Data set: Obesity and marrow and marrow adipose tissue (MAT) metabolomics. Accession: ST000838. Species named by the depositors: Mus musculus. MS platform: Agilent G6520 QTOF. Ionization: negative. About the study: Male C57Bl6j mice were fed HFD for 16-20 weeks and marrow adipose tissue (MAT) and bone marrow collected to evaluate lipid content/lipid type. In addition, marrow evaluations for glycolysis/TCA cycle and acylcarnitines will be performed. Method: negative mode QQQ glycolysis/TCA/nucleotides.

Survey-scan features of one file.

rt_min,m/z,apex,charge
31.64,504.280,3.0e2,-
31.66,515.278,5.6e2,-
31.66,444.237,4.2e2,-
31.66,235.920,3.3e2,-
31.67,488.281,5.7e2,-
31.69,290.907,7.2e2,-
31.69,352.861,6.2e2,-
31.69,503.268,5.4e2,-
31.69,501.268,5.3e2,-
31.69,529.283,4.0e2,-
31.74,279.231,5.7e2,-
31.74,444.244,4.1e2,-
31.74,430.975,4.1e2,-
31.76,257.929,5.8e2,-
31.77,529.295,5.8e2,-
31.79,314.906,5.1e2,-
31.79,230.984,4.4e2,-
31.82,289.912,7.3e2,-
31.82,199.804,6.0e2,-
31.82,442.867,5.5e2,-
31.82,269.248,4.5e2,-
31.84,365.890,6.4e2,-
31.84,372.866,4.7e2,-
31.84,293.177,4.1e2,-
31.84,259.920,3.9e2,-
31.84,280.980,2.9e2,-
31.86,164.836,7.2e2,-
31.87,136.892,6.1e2,-
31.87,663.349,3.3e2,-
31.89,503.275,6.2e2,-
31.89,371.869,3.7e2,-
31.91,489.277,7.2e2,-
31.91,270.900,6.5e2,-
31.91,412.826,4.2e2,-
31.92,194.906,7.5e2,-
31.92,130.993,4.5e2,-
31.94,119.032,5.5e2,-
31.94,212.932,4.3e2,-
31.96,168.989,8.6e2,-
31.96,293.892,6.9e2,-
